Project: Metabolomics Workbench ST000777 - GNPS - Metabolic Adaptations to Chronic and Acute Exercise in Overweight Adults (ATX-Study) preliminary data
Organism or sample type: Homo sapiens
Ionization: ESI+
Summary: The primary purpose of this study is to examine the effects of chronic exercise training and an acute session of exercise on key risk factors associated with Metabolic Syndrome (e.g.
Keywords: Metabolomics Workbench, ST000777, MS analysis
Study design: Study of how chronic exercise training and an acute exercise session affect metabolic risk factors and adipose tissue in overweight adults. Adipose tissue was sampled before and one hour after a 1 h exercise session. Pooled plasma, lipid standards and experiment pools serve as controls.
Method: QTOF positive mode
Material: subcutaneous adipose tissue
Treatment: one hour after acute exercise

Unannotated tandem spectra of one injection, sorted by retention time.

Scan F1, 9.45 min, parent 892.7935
MZ, rel. int. %
573.4869, 3.2
575.5019, 28.2
576.5090, 4.7
577.5158, 26.0
578.5211, 2.4
579.5219, 2.6
591.5020, 2.3
592.5004, 6.1
593.5027, 9.3
594.5149, 1.4
596.4733, 1.7
597.4815, 3.1
601.5187, 23.9
603.5316, 23.3
605.5392, 3.0
617.5205, 1.8
618.5178, 5.1
619.5228, 10.6
620.5295, 1.6
621.5374, 3.4
827.6552, 1.5
839.7550, 2.9
857.7577, 31.1
875.7621, 10.9
892.7862, 100.0

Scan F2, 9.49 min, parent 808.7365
MZ, rel. int. %
88.1138, 23.7
549.4904, 3.8
577.5193, 18.1
721.4730, 2.1
808.7327, 100.0

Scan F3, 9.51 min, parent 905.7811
MZ, rel. int. %
59.0643, 3.0
355.0501, 4.5
531.9855, 1.7
532.4949, 9.0
575.5021, 3.1
577.5247, 2.6
591.4736, 1.8
605.5416, 2.3
617.5188, 5.7
623.5021, 1.8
744.6411, 2.0
820.6566, 8.0
823.7017, 1.6
845.5489, 1.6
845.6192, 36.1
846.5988, 4.8
847.6769, 2.4
888.7502, 3.3
905.7919, 100.0

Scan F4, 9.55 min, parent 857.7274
MZ, rel. int. %
59.0634, 1.7
247.1745, 1.6
261.2213, 1.2
523.4683, 0.9
530.5024, 0.9
537.4935, 1.2
548.4717, 1.2
550.2763, 0.9
560.4326, 1.2
575.5000, 0.9
579.5210, 1.8
586.4629, 1.2
601.4792, 0.9
601.5329, 2.2
612.4677, 1.2
737.4653, 1.0
762.4880, 3.6
762.5045, 8.4
762.5389, 2.4
772.6147, 1.0
772.6726, 1.5
774.5040, 1.1
774.5423, 6.5
774.5713, 1.2
791.5301, 1.1
792.5396, 11.2
792.5906, 1.1
797.4628, 4.7
797.5054, 2.4
822.5982, 3.1
822.6199, 1.1
840.6781, 20.8
857.7243, 100.0

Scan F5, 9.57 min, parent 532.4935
MZ, rel. int. %
55.0219, 4.7
88.1128, 4.3
143.0170, 23.3
161.0263, 10.4
165.0935, 8.2
277.2178, 12.9
329.2156, 45.7
403.2107, 5.5
403.2390, 15.4
454.1633, 13.6
515.3518, 42.2
515.4045, 100.0
532.4993, 93.7

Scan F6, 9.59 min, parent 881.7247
MZ, rel. int. %
796.6476, 100.0
881.7256, 44.1

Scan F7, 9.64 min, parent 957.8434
MZ, rel. int. %
59.0639, 13.4
599.4977, 8.5
601.5125, 9.7
795.6460, 7.6
796.6403, 5.9
796.6676, 10.1
821.6348, 4.3
872.6682, 41.1
872.7006, 14.2
897.6516, 100.0
897.7100, 15.2
899.6954, 6.4
899.7470, 10.4
922.7578, 4.5

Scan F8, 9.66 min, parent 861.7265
MZ, rel. int. %
88.1135, 77.7
89.1163, 14.3
100.1138, 8.9
278.2218, 5.7
314.2619, 4.0
325.2108, 24.2
549.4863, 58.9
549.5049, 12.0
550.4918, 100.0
559.4708, 32.3
575.4984, 34.1
576.5112, 27.3
577.5223, 8.2
578.5041, 8.2
578.5226, 21.9
581.3608, 5.5
588.4745, 13.8
602.5324, 16.8
604.5657, 11.2
689.5165, 25.0
689.5483, 12.0
705.5385, 24.2
783.5806, 9.6
795.6513, 6.4
844.6940, 54.6
847.6901, 13.3

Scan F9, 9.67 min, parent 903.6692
MZ, rel. int. %
102.1302, 4.2
598.7806, 4.7
603.5358, 16.2
614.8940, 4.4
821.6694, 100.0

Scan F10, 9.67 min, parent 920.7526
MZ, rel. int. %
262.2295, 2.0
462.3773, 1.3
465.3546, 1.8
467.3748, 5.5
477.3984, 2.5
479.4116, 3.2
491.3738, 7.5
493.3844, 2.0
501.4010, 4.2
502.4058, 1.4
503.4054, 1.7
573.4899, 1.6
574.4960, 1.4
575.5021, 15.6
577.5154, 3.2
601.5226, 9.0
603.5338, 31.0
604.5428, 2.0
605.5504, 8.0
620.5336, 2.4
621.5345, 2.8
718.6026, 1.9
735.6297, 4.7
757.6322, 3.8
763.6352, 3.8
764.6302, 2.9
764.6527, 2.2
774.6547, 2.6
775.6664, 9.4
777.6730, 1.4
885.7886, 14.6
903.7911, 3.9
920.7550, 100.0

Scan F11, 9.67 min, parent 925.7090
MZ, rel. int. %
461.3682, 8.5
569.3888, 4.3
597.4951, 6.8
599.4301, 4.4
643.5248, 5.8
654.4785, 4.9
656.5015, 13.0
669.4896, 8.2
725.5781, 8.1
737.5574, 9.0
738.5709, 12.1
740.5923, 27.6
767.5775, 4.2
768.6052, 5.6
769.5954, 100.0
771.6126, 5.7
779.6146, 16.5
780.5968, 12.7
780.6344, 17.8
781.6311, 12.2
783.5707, 4.3
785.6005, 4.3
811.6298, 4.7
813.5711, 7.3
821.6511, 6.6
825.6196, 59.8
827.6351, 5.1
851.7314, 5.6
867.6482, 4.5
879.7075, 40.1
925.7120, 94.8

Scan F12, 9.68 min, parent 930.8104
MZ, rel. int. %
337.2709, 2.3
531.4864, 5.2
577.5012, 3.9
601.5103, 17.2
601.5364, 4.5
617.4937, 8.1
617.5200, 2.0
622.4735, 3.1
629.5327, 3.1
631.5150, 23.5
631.5425, 8.1
633.5305, 17.0
648.5422, 3.1
833.5190, 5.9
845.6603, 9.5
847.6818, 2.4
848.6436, 9.2
848.6789, 48.6
848.7275, 7.1
872.6794, 12.7
895.7331, 2.4
913.7759, 4.9
913.8058, 2.5
930.8048, 100.0

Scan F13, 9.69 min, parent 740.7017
MZ, rel. int. %
467.4090, 81.7
495.4399, 100.0
523.4716, 77.8
551.5029, 7.9

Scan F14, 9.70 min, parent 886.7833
MZ, rel. int. %
88.1136, 13.3
575.5023, 24.6
599.5065, 2.2
601.5104, 3.4
603.5365, 2.8
613.4816, 1.2
869.7203, 6.1
886.7772, 100.0

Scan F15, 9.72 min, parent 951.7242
MZ, rel. int. %
538.9935, 4.8
682.5038, 13.7
751.5850, 4.9
764.5882, 10.5
766.6044, 29.4
793.5811, 7.2
794.5998, 8.0
795.6095, 100.0
797.6303, 18.8
805.6165, 10.1
806.6432, 30.7
807.6439, 17.2
808.6544, 7.4
837.6724, 6.0
851.6304, 43.4
877.6965, 6.8
893.7051, 4.4
905.6956, 22.5

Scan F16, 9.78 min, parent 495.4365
MZ, rel. int. %
57.0737, 13.7
81.0681, 4.1
102.1268, 22.9
103.1298, 4.6
413.2553, 18.4
413.2650, 100.0

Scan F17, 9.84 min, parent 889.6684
MZ, rel. int. %
88.1135, 85.7
89.1165, 6.2
889.6731, 100.0

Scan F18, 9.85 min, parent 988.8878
MZ, rel. int. %
88.0762, 1.6
88.1138, 9.8
377.3135, 1.9
522.4612, 0.8
548.4667, 2.3
648.3981, 2.5
689.5671, 4.8
715.5933, 2.7
824.6769, 6.7
907.5355, 4.0
971.6595, 16.5
988.8798, 100.0

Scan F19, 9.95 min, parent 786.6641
MZ, rel. int. %
184.0739, 21.2
185.0844, 3.0
579.5377, 3.6
677.6339, 1.9
699.4958, 5.9
768.6501, 2.1
786.6587, 100.0

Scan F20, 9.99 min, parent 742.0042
MZ, rel. int. %
576.8453, 3.5
577.8517, 32.6
659.8832, 1.8
659.9312, 11.8
668.6342, 1.6
742.0096, 100.0

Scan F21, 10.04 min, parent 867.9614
MZ, rel. int. %
88.1136, 100.0
89.1161, 31.3
116.1423, 5.6
864.7349, 4.7

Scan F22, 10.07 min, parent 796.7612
MZ, rel. int. %
495.4397, 22.7
496.4446, 51.3
497.4479, 44.2
521.4562, 29.1
522.4602, 88.6
523.4640, 100.0
524.4760, 31.3
525.4788, 35.7
549.4868, 16.2
550.4913, 51.7
551.4949, 65.1
552.5063, 7.1
553.5101, 10.0
577.5170, 7.9
578.5219, 37.7
579.5250, 53.6
607.5552, 4.4
779.7046, 4.5

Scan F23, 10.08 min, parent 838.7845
MZ, rel. int. %
88.1135, 12.2
184.0730, 3.1
521.2456, 3.9
521.4760, 2.6
523.4827, 5.2
538.4838, 3.9
551.5085, 4.0
598.4782, 1.4
761.5040, 3.1
791.5323, 16.7
825.7006, 18.7
825.7495, 3.2
838.7760, 100.0

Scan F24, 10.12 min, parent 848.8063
MZ, rel. int. %
547.4724, 27.5
548.4757, 77.7
549.4808, 100.0
550.4906, 94.7
551.4937, 92.3
573.4879, 19.7
574.4913, 64.8
575.4963, 92.8
576.5062, 80.7
577.5093, 88.7
601.5183, 11.9
602.5229, 40.0
603.5256, 59.6
604.5388, 8.1
605.5412, 8.5
813.7220, 5.7
831.7344, 35.6

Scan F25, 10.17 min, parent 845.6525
MZ, rel. int. %
547.4677, 64.5
547.4879, 8.0
548.4527, 12.0
549.4829, 100.0
551.5110, 36.8
573.4928, 93.7
574.4888, 24.5
575.5043, 90.1
591.5178, 8.3
601.5215, 65.6
603.5396, 4.2

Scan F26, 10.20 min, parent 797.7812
MZ, rel. int. %
496.4458, 6.3
523.4714, 48.3
524.4754, 100.0
551.4988, 19.4
552.5051, 47.5
724.6922, 4.3

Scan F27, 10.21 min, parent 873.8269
MZ, rel. int. %
261.2219, 5.6
263.2374, 6.2
573.4868, 39.3
574.4900, 62.2
575.5012, 77.0
576.5042, 100.0
577.5179, 25.2
578.5207, 41.9
599.5014, 62.9
600.5052, 95.1
601.5187, 19.9
602.5203, 40.3
838.7353, 13.4
856.7444, 82.6
870.9817, 4.3

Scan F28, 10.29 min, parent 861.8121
MZ, rel. int. %
561.4879, 48.9
562.4899, 83.1
563.5034, 52.5
564.5057, 100.0
566.5199, 6.5
573.4880, 6.3
574.4884, 11.5
575.5036, 30.5
576.5048, 55.5
578.5237, 9.7
587.5034, 27.8
588.5057, 60.1
589.5137, 10.0
590.5223, 21.7
601.5179, 32.5
602.5212, 72.9
603.5311, 6.0
604.5393, 12.1
826.7364, 5.3
844.7408, 29.5

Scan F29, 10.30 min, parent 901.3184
MZ, rel. int. %
601.5188, 100.0
602.5223, 49.1
603.5345, 48.7
604.5367, 24.1
883.7713, 10.7
884.7755, 10.2

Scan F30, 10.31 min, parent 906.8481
MZ, rel. int. %
102.1288, 47.2
906.8419, 100.0

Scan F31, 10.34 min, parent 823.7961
MZ, rel. int. %
522.4600, 4.8
523.4723, 34.6
524.4761, 58.1
549.4878, 41.1
550.4917, 100.0
551.5034, 11.9
552.5063, 20.5
577.5183, 17.1
578.5226, 51.6

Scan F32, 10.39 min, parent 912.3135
MZ, rel. int. %
563.5122, 1.6
575.5017, 6.3
577.5157, 5.7
589.5098, 1.1
591.5327, 3.2
599.5041, 3.8
601.5156, 6.2
603.5323, 4.0
606.8500, 1.6
607.8531, 21.0
608.8620, 24.9
609.8654, 20.5
610.8705, 18.0
611.8799, 12.1
612.8840, 8.6
613.5248, 3.5
613.8932, 3.6
615.5336, 5.1
617.5490, 2.1
625.5088, 1.3
639.5300, 2.4
653.5520, 1.1
857.7357, 1.9
895.7722, 5.6
912.3071, 100.0

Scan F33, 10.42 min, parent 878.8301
MZ, rel. int. %
576.5070, 9.0
577.5135, 41.0
578.5187, 100.0
579.5233, 95.7
580.5291, 16.9
581.5310, 10.7
602.5199, 5.8
603.5276, 23.0
604.5354, 58.3
605.5385, 59.3
861.7723, 8.6

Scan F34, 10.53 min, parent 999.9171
MZ, rel. int. %
88.1129, 21.0
102.1278, 15.8
141.1056, 5.3
141.1391, 18.6
577.5229, 16.1
999.9056, 100.0
999.9305, 10.6

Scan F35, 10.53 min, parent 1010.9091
MZ, rel. int. %
88.1100, 1.5
102.1286, 20.8
603.5386, 5.3
1010.9021, 100.0

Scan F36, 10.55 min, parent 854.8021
MZ, rel. int. %
549.4818, 1.3
551.4990, 9.5
552.5065, 5.6
553.5106, 15.6
554.5130, 20.3
555.5029, 4.2
555.5204, 4.0
577.5168, 6.3
578.5286, 6.7
579.5236, 21.9
580.5284, 33.2
581.5303, 22.4
607.5605, 3.2
608.5573, 1.6
609.5592, 1.8
854.7976, 100.0

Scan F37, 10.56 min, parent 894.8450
MZ, rel. int. %
88.1149, 10.7
552.5134, 4.6
578.5020, 6.3
603.5214, 6.5
606.5574, 4.9
637.5078, 1.7
894.8389, 100.0

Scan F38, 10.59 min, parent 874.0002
MZ, rel. int. %
549.4291, 29.4
573.4883, 21.4
574.4892, 40.1
575.5015, 47.4
576.5098, 100.0
577.5203, 24.4
578.5179, 11.9
591.5159, 4.6
591.5396, 8.8
599.5044, 24.7
600.5063, 71.7
601.5186, 18.9
602.5249, 25.9
786.6066, 4.8
838.7401, 5.0
856.7573, 38.4
856.8425, 7.8

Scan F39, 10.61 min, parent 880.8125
MZ, rel. int. %
576.5087, 1.1
577.5131, 4.7
578.5181, 12.3
579.5251, 23.3
580.5298, 27.4
581.5323, 17.9
582.5455, 2.6
583.5505, 1.3
604.5381, 4.6
605.5424, 12.0
606.5435, 19.8
607.5472, 12.2
863.7855, 1.5
880.8135, 100.0

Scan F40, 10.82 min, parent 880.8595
MZ, rel. int. %
577.5192, 24.5
578.5227, 77.1
579.5273, 100.0
580.5381, 66.2
581.5408, 64.0
605.5504, 18.9
606.5540, 73.9
607.5576, 93.2
